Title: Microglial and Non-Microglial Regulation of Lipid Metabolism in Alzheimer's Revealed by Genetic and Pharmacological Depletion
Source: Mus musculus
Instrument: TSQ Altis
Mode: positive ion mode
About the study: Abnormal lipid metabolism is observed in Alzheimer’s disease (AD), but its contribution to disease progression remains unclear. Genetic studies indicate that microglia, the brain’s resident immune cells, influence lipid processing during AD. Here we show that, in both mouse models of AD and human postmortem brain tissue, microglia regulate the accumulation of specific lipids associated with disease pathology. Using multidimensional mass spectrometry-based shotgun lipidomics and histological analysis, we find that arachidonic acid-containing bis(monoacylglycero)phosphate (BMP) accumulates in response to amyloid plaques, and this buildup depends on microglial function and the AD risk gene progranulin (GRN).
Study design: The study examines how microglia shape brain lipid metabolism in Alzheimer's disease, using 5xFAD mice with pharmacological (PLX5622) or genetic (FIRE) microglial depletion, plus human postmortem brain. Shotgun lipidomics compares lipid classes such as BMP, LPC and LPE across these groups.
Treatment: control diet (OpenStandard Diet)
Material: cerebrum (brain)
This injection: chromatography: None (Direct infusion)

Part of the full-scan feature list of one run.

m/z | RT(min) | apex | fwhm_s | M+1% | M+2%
716.0 | 0.70 | 2.3e5 | 27 | - | -
874.2 | 0.70 | 2.3e5 | 20 | - | -
843.7 | 0.72 | 6.9e5 | 4 | - | -
844.6 | 0.72 | 6.7e5 | 9 | - | -
750.7 | 0.72 | 4.4e5 | 24 | - | -
829.6 | 0.72 | 3.2e5 | 13 | - | -
881.1 | 0.72 | 2.5e5 | 266 | - | -
701.8 | 0.72 | 2.5e5 | 7 | - | -
905.6 | 0.72 | 2.4e5 | 24 | - | -
831.0 | 0.73 | 3.7e5 | 8 | - | -
926.4 | 0.73 | 2.7e5 | 272 | - | -
912.9 | 0.73 | 2.6e5 | 37 | - | -
951.9 | 0.73 | 2.4e5 | 11 | - | -
720.7 | 0.73 | 2.3e5 | 12 | - | -
975.6 | 0.73 | 2.3e5 | 274 | - | -
601.5 | 0.75 | 6.0e5 | 6 | - | -
600.5 | 0.75 | 3.8e5 | 6 | - | -
733.4 | 0.75 | 3.0e5 | 33 | - | -
903.3 | 0.75 | 2.9e5 | 37 | - | -
730.8 | 0.75 | 2.8e5 | 9 | - | -
959.2 | 0.75 | 2.8e5 | 266 | - | -
828.0 | 0.75 | 2.7e5 | 11 | - | -
653.2 | 0.75 | 2.6e5 | 24 | - | -
931.0 | 0.77 | 4.5e5 | 11 | - | -
915.5 | 0.77 | 2.9e5 | 13 | - | -
878.7 | 0.77 | 2.6e5 | 13 | - | -
984.7 | 0.77 | 2.6e5 | 34 | - | -
561.1 | 0.77 | 2.5e5 | 15 | - | -
891.9 | 0.77 | 2.4e5 | 277 | - | -
972.3 | 0.77 | 2.3e5 | 280 | - | -
954.2 | 0.77 | 2.2e5 | 7 | - | -
897.5 | 0.78 | 3.2e5 | 10 | - | -
870.8 | 0.78 | 2.9e5 | 298 | - | -
866.8 | 0.78 | 2.9e5 | 10 | - | -
862.3 | 0.78 | 2.6e5 | 271 | - | -
983.5 | 0.78 | 2.6e5 | 271 | - | -
945.7 | 0.78 | 2.5e5 | 16 | 85 | -
961.0 | 0.78 | 2.3e5 | 28 | - | -
995.7 | 0.78 | 2.3e5 | 15 | - | -
728.8 | 0.78 | 2.3e5 | 14 | - | -
826.8 | 0.80 | 3.1e5 | 6 | - | -
885.7 | 0.80 | 2.6e5 | 269 | - | -
918.4 | 0.80 | 2.5e5 | 270 | - | -
937.7 | 0.80 | 2.5e5 | 276 | - | -
875.8 | 0.80 | 2.4e5 | 273 | - | -
879.1 | 0.80 | 2.3e5 | 31 | - | -
987.5 | 0.80 | 2.2e5 | 5 | - | -
831.7 | 0.82 | 3.6e5 | 24 | - | -
868.7 | 0.82 | 2.9e5 | 278 | - | -
873.3 | 0.82 | 2.8e5 | 33 | - | -
912.4 | 0.82 | 2.5e5 | 259 | - | -
717.6 | 0.82 | 2.5e5 | 14 | 70 | -
988.4 | 0.82 | 2.5e5 | 270 | - | -
952.7 | 0.82 | 2.4e5 | 275 | - | -
940.9 | 0.82 | 2.2e5 | 7 | - | -
854.6 | 0.83 | 4.2e5 | 277 | - | -
892.3 | 0.83 | 2.6e5 | 263 | - | -
934.6 | 0.83 | 2.4e5 | 258 | - | -
884.2 | 0.83 | 2.4e5 | 20 | - | -
993.3 | 0.83 | 2.3e5 | 27 | - | -
964.5 | 0.83 | 2.3e5 | 289 | - | -
970.6 | 0.83 | 2.3e5 | 268 | - | -
915.9 | 0.85 | 3.4e5 | 285 | - | -
900.1 | 0.85 | 2.8e5 | 7 | - | -
955.9 | 0.85 | 2.3e5 | 252 | - | -
891.0 | 0.85 | 2.3e5 | 12 | - | -
953.8 | 0.85 | 2.3e5 | 9 | - | -
908.2 | 0.85 | 2.3e5 | 254 | - | -
822.1 | 0.87 | 3.5e5 | 13 | - | -
979.7 | 0.87 | 3.4e5 | 259 | - | -
704.6 | 0.87 | 3.3e5 | 272 | - | -
861.0 | 0.87 | 2.6e5 | 14 | - | -
911.7 | 0.87 | 2.5e5 | 266 | - | -
850.2 | 0.87 | 2.5e5 | 22 | - | -
717.3 | 0.87 | 2.4e5 | 253 | - | -
748.7 | 0.89 | 4.2e5 | 250 | - | -
925.1 | 0.89 | 2.9e5 | 257 | - | -
846.5 | 0.89 | 2.8e5 | 9 | - | -
874.7 | 0.89 | 2.6e5 | 269 | - | -
631.2 | 0.89 | 2.6e5 | 13 | - | -
910.9 | 0.89 | 2.3e5 | 6 | - | -
718.7 | 0.89 | 2.3e5 | 250 | - | -
579.4 | 0.89 | 2.3e5 | 12 | - | -
777.2 | 0.90 | 4.8e5 | 6 | - | -
919.0 | 0.90 | 4.1e5 | 9 | - | -
876.6 | 0.90 | 3.6e5 | 32 | - | -
711.2 | 0.90 | 3.6e5 | 11 | - | -
708.2 | 0.90 | 3.0e5 | 9 | - | -
886.8 | 0.90 | 2.6e5 | 12 | - | -
902.5 | 0.90 | 2.6e5 | 249 | - | -
688.1 | 0.90 | 2.5e5 | 260 | - | -
997.7 | 0.90 | 2.5e5 | 279 | - | -
667.7 | 0.90 | 2.4e5 | 18 | - | -
884.0 | 0.90 | 2.3e5 | 249 | - | -
871.3 | 0.90 | 2.3e5 | 9 | - | -
994.6 | 0.90 | 2.3e5 | 274 | - | -
968.8 | 0.92 | 2.4e5 | 264 | 96 | -
989.1 | 0.92 | 2.3e5 | 256 | - | -
985.2 | 0.92 | 2.3e5 | 280 | - | -
603.6 | 0.94 | 3.9e5 | 4 | - | -
888.9 | 0.94 | 2.8e5 | 277 | 76 | -
986.8 | 0.94 | 2.5e5 | 271 | - | -
943.1 | 0.94 | 2.3e5 | 259 | - | -
712.5 | 0.95 | 3.6e5 | 334 | 63 | -
713.4 | 0.95 | 3.3e5 | 268 | 63 | -
949.9 | 0.95 | 2.7e5 | 252 | 69 | -
873.8 | 0.95 | 2.5e5 | 258 | - | -
896.9 | 0.95 | 2.4e5 | 258 | - | -
904.0 | 0.95 | 2.4e5 | 252 | - | -
729.6 | 0.95 | 2.4e5 | 293 | - | -
745.2 | 0.95 | 2.3e5 | 249 | - | -
732.3 | 0.95 | 2.3e5 | 8 | - | -
933.5 | 0.95 | 2.3e5 | 260 | - | -
871.6 | 0.97 | 2.8e5 | 283 | - | -
880.5 | 0.97 | 2.8e5 | 255 | - | -
939.7 | 0.97 | 2.7e5 | 305 | - | -
878.1 | 0.97 | 2.6e5 | 247 | - | -
982.7 | 0.97 | 2.5e5 | 279 | - | -
716.4 | 0.97 | 2.4e5 | 265 | - | -
929.1 | 0.97 | 2.4e5 | 261 | - | -
863.6 | 0.99 | 3.6e5 | 246 | - | -
746.0 | 0.99 | 2.9e5 | 246 | - | -
877.5 | 0.99 | 2.8e5 | 254 | - | -
869.2 | 0.99 | 2.7e5 | 254 | - | -
930.6 | 0.99 | 2.7e5 | 275 | - | -
892.7 | 0.99 | 2.5e5 | 250 | - | -
974.4 | 0.99 | 2.5e5 | 248 | 79 | -
927.4 | 0.99 | 2.4e5 | 275 | - | -
984.2 | 0.99 | 2.4e5 | 300 | - | -
977.8 | 0.99 | 2.3e5 | 256 | - | -
663.0 | 0.99 | 2.3e5 | 275 | - | -
954.6 | 0.99 | 2.3e5 | 250 | - | -
866.0 | 0.99 | 2.3e5 | 261 | - | -
631.6 | 1.00 | 7.1e5 | 257 | - | -
828.8 | 1.00 | 3.9e5 | 250 | - | -
830.2 | 1.00 | 3.3e5 | 255 | - | -
957.1 | 1.00 | 2.6e5 | 281 | - | -
901.0 | 1.00 | 2.5e5 | 253 | - | -
882.1 | 1.00 | 2.5e5 | 305 | - | -
941.2 | 1.00 | 2.3e5 | 253 | - | -
803.9 | 5.02 | 5.7e5 | 252 | - | -
879.7 | 5.02 | 2.6e5 | 269 | - | -
621.1 | 5.02 | 2.5e5 | 270 | - | -
898.0 | 5.02 | 2.5e5 | 248 | - | -
972.0 | 5.02 | 2.3e5 | 281 | - | -
675.4 | 5.04 | 5.3e5 | 248 | - | -
895.5 | 5.04 | 2.9e5 | 262 | - | -
878.5 | 5.04 | 2.8e5 | 252 | - | -
637.1 | 5.04 | 2.7e5 | 278 | - | -
831.6 | 5.05 | 3.5e5 | 274 | - | -
653.5 | 5.05 | 3.4e5 | 298 | 62 | -
860.6 | 5.05 | 3.1e5 | 300 | - | -
607.1 | 5.05 | 2.9e5 | 263 | 55 | -
899.3 | 5.05 | 2.7e5 | 249 | - | -
686.3 | 5.06 | 3.2e5 | 10 | - | -
629.1 | 5.08 | 3.2e5 | 249 | - | -
966.6 | 5.08 | 3.1e5 | 259 | - | -
649.5 | 5.08 | 2.9e5 | 251 | - | -
648.5 | 5.08 | 2.4e5 | 273 | - | -
603.4 | 5.08 | 2.3e5 | 313 | - | -
914.1 | 5.09 | 3.1e5 | 5 | - | -
703.6 | 5.09 | 2.8e5 | 288 | - | -
906.7 | 5.09 | 2.4e5 | 268 | 87 | -
906.0 | 5.09 | 2.3e5 | 262 | - | -
651.5 | 5.10 | 3.2e5 | 293 | - | -
684.9 | 5.10 | 3.1e5 | 262 | - | -
935.7 | 5.10 | 2.7e5 | 47 | - | -
702.6 | 5.10 | 2.2e5 | 279 | - | -
601.2 | 5.13 | 4.8e5 | 9 | - | -
747.8 | 5.13 | 4.0e5 | 258 | - | -
925.6 | 5.13 | 3.6e5 | 11 | - | -
913.2 | 5.13 | 2.9e5 | 264 | - | -
733.5 | 5.13 | 2.7e5 | 26 | - | -
613.1 | 5.13 | 2.4e5 | 256 | - | -
935.2 | 5.13 | 2.4e5 | 258 | - | -
877.3 | 5.13 | 2.3e5 | 256 | - | -
973.3 | 5.13 | 2.3e5 | 14 | - | -
651.2 | 5.14 | 3.7e5 | 253 | - | -
673.4 | 5.14 | 3.5e5 | 6 | - | -
948.3 | 5.14 | 3.3e5 | 12 | - | -
856.5 | 5.14 | 2.9e5 | 281 | - | -
650.4 | 5.14 | 2.9e5 | 10 | - | -
716.6 | 5.14 | 2.4e5 | 268 | - | -
651.8 | 5.14 | 2.4e5 | 258 | - | -
858.3 | 5.16 | 3.0e5 | 10 | - | -
637.5 | 5.16 | 2.8e5 | 298 | - | -
905.6 | 5.16 | 2.4e5 | 36 | - | -
613.5 | 5.17 | 4.1e5 | 5 | - | -
614.5 | 5.17 | 3.0e5 | 10 | - | -
898.8 | 5.17 | 2.7e5 | 263 | - | -
647.6 | 5.17 | 2.3e5 | 284 | - | -
634.9 | 5.17 | 2.3e5 | 281 | - | -
916.5 | 5.18 | 3.3e5 | 258 | - | -
719.0 | 5.18 | 3.1e5 | 18 | 70 | -
884.6 | 5.18 | 2.9e5 | 297 | - | -
922.3 | 5.18 | 2.2e5 | 256 | - | -
856.6 | 5.20 | 4.4e5 | 37 | - | -
844.7 | 5.20 | 3.9e5 | 334 | - | -
611.5 | 5.20 | 3.2e5 | 255 | - | -
726.5 | 5.20 | 2.9e5 | 290 | - | -
886.4 | 5.20 | 2.4e5 | 263 | - | -
674.5 | 5.21 | 4.6e5 | 7 | - | -
829.5 | 5.21 | 3.6e5 | 278 | - | -
926.7 | 5.21 | 2.9e5 | 16 | 79 | -
866.5 | 5.21 | 2.8e5 | 289 | - | -
884.3 | 5.21 | 2.6e5 | 13 | - | -
753.7 | 5.22 | 8.3e5 | 7 | - | -
846.4 | 5.22 | 3.1e5 | 260 | - | -
632.6 | 5.22 | 2.7e5 | 79 | - | -
615.4 | 5.22 | 2.7e5 | 13 | - | -
897.7 | 5.24 | 5.0e5 | 11 | - | -
745.5 | 5.24 | 2.8e5 | 273 | - | -
902.5 | 5.24 | 2.6e5 | 31 | - | -
908.6 | 5.24 | 2.6e5 | 276 | - | -
911.3 | 5.24 | 2.5e5 | 22 | - | -
990.4 | 5.25 | 3.3e5 | 10 | - | -
896.4 | 5.25 | 2.8e5 | 266 | - | -
871.5 | 5.25 | 2.8e5 | 21 | 76 | -
897.4 | 5.26 | 4.1e5 | 8 | - | -
638.0 | 5.26 | 2.2e5 | 7 | - | -
826.7 | 5.28 | 4.0e5 | 17 | - | -
709.6 | 5.28 | 3.7e5 | 11 | - | -
623.4 | 5.28 | 3.0e5 | 281 | - | -
930.1 | 5.28 | 2.6e5 | 11 | - | -
633.1 | 5.28 | 2.2e5 | 8 | - | -
651.1 | 5.28 | 2.2e5 | 4 | - | -
863.3 | 5.29 | 3.1e5 | 23 | - | -
853.6 | 5.29 | 3.0e5 | 60 | - | -
997.0 | 5.29 | 3.0e5 | 6 | - | -
744.4 | 5.29 | 2.6e5 | 26 | - | -
891.3 | 5.29 | 2.6e5 | 278 | - | -
870.1 | 5.29 | 2.4e5 | 14 | - | -
700.4 | 5.30 | 6.2e5 | 3 | - | -
878.5 | 5.30 | 3.1e5 | 26 | - | -
858.6 | 5.30 | 2.8e5 | 34 | - | -
894.6 | 5.30 | 2.7e5 | 14 | - | -
928.5 | 5.30 | 2.5e5 | 37 | - | -
670.6 | 5.30 | 2.5e5 | 10 | - | -
883.8 | 5.30 | 2.4e5 | 6 | - | -
724.2 | 5.32 | 6.9e5 | 13 | - | -
699.5 | 5.32 | 2.3e5 | 10 | - | -
687.2 | 5.32 | 2.2e5 | 288 | - | -
679.7 | 5.33 | 5.7e5 | 5 | - | -
661.8 | 5.33 | 3.5e5 | 8 | - | -
912.6 | 5.33 | 3.4e5 | 23 | - | -
911.8 | 5.33 | 3.3e5 | 10 | - | -
830.3 | 5.33 | 2.7e5 | 11 | - | -
718.7 | 5.33 | 2.7e5 | 22 | - | -
663.5 | 5.33 | 2.7e5 | 8 | 61 | -
904.2 | 5.33 | 2.6e5 | 13 | - | -
886.7 | 5.33 | 2.5e5 | 15 | - | -
678.6 | 5.33 | 2.3e5 | 281 | - | -
659.3 | 5.33 | 2.3e5 | 14 | - | -
748.1 | 5.34 | 6.8e5 | 6 | - | -
750.5 | 5.34 | 5.0e5 | 299 | - | -
969.9 | 5.34 | 2.6e5 | 14 | - | -
917.3 | 5.34 | 2.4e5 | 26 | - | -
747.4 | 5.36 | 6.7e5 | 18 | - | -
898.5 | 5.36 | 2.8e5 | 28 | - | -
960.1 | 5.36 | 2.3e5 | 22 | - | -
754.3 | 5.37 | 7.3e5 | 11 | - | -
876.7 | 5.37 | 2.7e5 | 314 | - | -
722.6 | 5.38 | 5.2e5 | 24 | - | -
885.7 | 5.38 | 2.6e5 | 83 | - | -
710.4 | 5.40 | 4.0e5 | 6 | - | -
896.5 | 5.40 | 3.0e5 | 50 | - | -
872.6 | 5.40 | 2.4e5 | 9 | - | -
828.2 | 5.41 | 2.6e5 | 11 | - | -
934.5 | 5.41 | 2.6e5 | 9 | - | -
868.5 | 5.41 | 2.5e5 | 45 | - | -
964.5 | 5.41 | 2.3e5 | 34 | 84 | -
744.0 | 5.41 | 2.3e5 | 14 | - | -
672.2 | 5.41 | 2.3e5 | 6 | - | -
810.3 | 5.42 | 4.6e5 | 7 | - | -
653.6 | 5.42 | 3.6e5 | 11 | 65 | -
653.0 | 5.42 | 3.2e5 | 12 | - | -
657.3 | 5.42 | 2.5e5 | 16 | - | -
913.8 | 5.44 | 6.9e5 | 34 | 67 | -
825.0 | 5.44 | 2.7e5 | 9 | - | -
676.6 | 5.44 | 2.4e5 | 9 | - | -
712.0 | 5.44 | 2.4e5 | 6 | - | -
747.1 | 5.45 | 4.5e5 | 8 | - | -
717.6 | 5.45 | 4.0e5 | 11 | - | -
716.8 | 5.45 | 3.2e5 | 12 | - | -
778.4 | 5.46 | 4.9e5 | 8 | - | -
827.5 | 5.48 | 3.2e5 | 311 | - | -
701.9 | 5.48 | 2.7e5 | 9 | - | -
727.4 | 5.48 | 2.5e5 | 298 | - | -
959.1 | 5.48 | 2.4e5 | 14 | - | -
600.8 | 5.48 | 2.2e5 | 34 | - | -
847.5 | 5.49 | 3.7e5 | 56 | - | -
829.9 | 5.49 | 2.6e5 | 8 | - | -
609.4 | 5.49 | 2.4e5 | 59 | - | -
971.3 | 5.49 | 2.3e5 | 23 | - | -
704.2 | 5.50 | 3.4e5 | 6 | - | -
845.1 | 5.50 | 2.7e5 | 16 | - | -
703.1 | 5.50 | 2.5e5 | 10 | - | -
854.0 | 5.50 | 2.5e5 | 13 | - | -
727.7 | 5.50 | 2.3e5 | 16 | - | -
616.7 | 5.52 | 3.3e5 | 8 | - | -
617.5 | 5.52 | 2.9e5 | 6 | - | -
899.2 | 5.52 | 2.9e5 | 10 | - | -
651.2 | 5.52 | 2.5e5 | 19 | - | -
875.7 | 5.52 | 2.3e5 | 25 | - | -
631.6 | 5.53 | 7.0e5 | 7 | - | -
729.2 | 5.53 | 2.3e5 | 18 | - | -
823.8 | 5.54 | 4.9e5 | 7 | - | -
912.9 | 5.54 | 3.2e5 | 24 | - | -
862.7 | 5.54 | 2.6e5 | 10 | - | -
931.1 | 5.54 | 2.3e5 | 47 | - | -
846.6 | 5.56 | 4.4e5 | 71 | - | -
828.6 | 5.56 | 3.6e5 | 12 | - | -
918.4 | 5.56 | 2.7e5 | 10 | - | -
644.5 | 5.56 | 2.6e5 | 13 | - | -
984.0 | 5.56 | 2.4e5 | 14 | - | -
710.7 | 5.57 | 4.1e5 | 11 | - | -
957.1 | 5.57 | 3.3e5 | 10 | - | -
634.0 | 5.57 | 2.8e5 | 5 | - | -
726.8 | 5.57 | 2.5e5 | 18 | - | -
880.7 | 5.57 | 2.4e5 | 283 | - | -
915.3 | 5.57 | 2.3e5 | 8 | - | -
724.2 | 5.58 | 4.9e5 | 9 | - | -
863.6 | 5.58 | 2.9e5 | 43 | - | -
956.0 | 5.58 | 2.6e5 | 15 | - | -
887.7 | 5.58 | 2.6e5 | 47 | - | -
869.3 | 5.58 | 2.4e5 | 30 | - | -
631.2 | 5.58 | 2.4e5 | 10 | - | -
954.6 | 5.58 | 2.3e5 | 45 | - | -
944.1 | 5.60 | 2.5e5 | 14 | - | -
981.5 | 5.60 | 2.5e5 | 60 | - | -
941.7 | 5.60 | 2.4e5 | 42 | - | -
886.5 | 5.60 | 2.3e5 | 44 | - | -
689.1 | 5.60 | 2.3e5 | 32 | - | -
871.6 | 5.61 | 4.7e5 | 6 | - | -
778.8 | 5.61 | 4.4e5 | 6 | - | -
745.2 | 5.61 | 2.5e5 | 27 | - | -
619.3 | 5.62 | 3.2e5 | 8 | - | -
756.2 | 5.62 | 3.0e5 | 6 | - | -
923.7 | 5.62 | 2.6e5 | 30 | - | -
691.5 | 5.62 | 2.6e5 | 8 | - | -
921.8 | 5.62 | 2.5e5 | 31 | - | -
914.8 | 5.64 | 4.8e5 | 57 | - | -
710.5 | 5.64 | 4.2e5 | 34 | - | -
892.5 | 5.64 | 2.9e5 | 31 | - | -
667.3 | 5.64 | 2.8e5 | 3 | - | -
912.4 | 5.64 | 2.7e5 | 19 | - | -
874.6 | 5.64 | 2.4e5 | 52 | - | -
687.8 | 5.64 | 2.2e5 | 22 | - | -
633.6 | 5.65 | 4.3e5 | 8 | - | -
870.6 | 5.65 | 4.2e5 | 22 | - | -
857.6 | 5.65 | 2.7e5 | 42 | - | -
753.6 | 5.66 | 9.3e5 | 323 | - | -
751.6 | 5.66 | 6.1e5 | 30 | - | -
645.5 | 5.66 | 5.3e5 | 28 | 43 | -
872.9 | 5.66 | 2.3e5 | 22 | - | -
778.6 | 5.68 | 7.6e5 | 18 | - | -
777.5 | 5.68 | 6.9e5 | 34 | - | -
977.9 | 5.68 | 2.6e5 | 38 | - | -
729.3 | 5.68 | 2.5e5 | 17 | - | -
608.7 | 5.68 | 2.4e5 | 14 | - | -
721.3 | 5.68 | 2.4e5 | 27 | - | -
722.4 | 5.69 | 5.8e5 | 58 | - | -
830.0 | 5.69 | 3.4e5 | 22 | - | -
831.9 | 5.69 | 2.8e5 | 6 | - | -
890.2 | 5.69 | 2.3e5 | 11 | - | -
903.7 | 5.70 | 3.6e5 | 22 | - | -
620.2 | 5.70 | 3.1e5 | 13 | - | -
861.5 | 5.70 | 2.9e5 | 331 | - | -
618.9 | 5.70 | 2.8e5 | 21 | - | -
859.6 | 5.70 | 2.6e5 | 42 | - | -
621.1 | 5.70 | 2.6e5 | 31 | - | -
745.7 | 5.70 | 2.5e5 | 27 | - | -
707.1 | 5.70 | 2.5e5 | 9 | - | -
698.5 | 5.70 | 2.4e5 | 42 | - | -
911.6 | 5.70 | 2.3e5 | 22 | - | -
905.5 | 5.70 | 2.2e5 | 26 | - | -
731.7 | 5.72 | 4.7e5 | 5 | - | -
629.3 | 5.72 | 2.9e5 | 18 | - | -
936.7 | 5.72 | 2.7e5 | 319 | - | -
916.6 | 5.73 | 2.5e5 | 42 | - | -
958.7 | 5.73 | 2.3e5 | 18 | - | -
803.7 | 5.74 | 7.7e5 | 33 | - | -
826.5 | 5.74 | 3.4e5 | 4 | - | -
600.3 | 5.74 | 3.0e5 | 6 | - | -
854.9 | 5.74 | 2.4e5 | 4 | - | -
667.5 | 5.74 | 2.2e5 | 6 | - | -
830.6 | 5.76 | 5.7e5 | 55 | - | -
746.3 | 5.76 | 4.7e5 | 8 | - | -
829.0 | 5.76 | 3.1e5 | 12 | - | -
828.1 | 5.76 | 3.0e5 | 16 | - | -
961.1 | 5.76 | 2.5e5 | 13 | - | -
926.7 | 5.76 | 2.4e5 | 14 | - | -
962.5 | 5.76 | 2.3e5 | 38 | 87 | -
673.4 | 5.77 | 2.8e5 | 24 | - | -
733.5 | 5.77 | 2.7e5 | 23 | - | -
902.8 | 5.77 | 2.5e5 | 26 | - | -
847.9 | 5.77 | 2.3e5 | 7 | - | -
906.1 | 5.77 | 2.3e5 | 35 | - | -
748.5 | 5.78 | 6.9e5 | 12 | - | -
750.5 | 5.78 | 6.3e5 | 38 | - | -
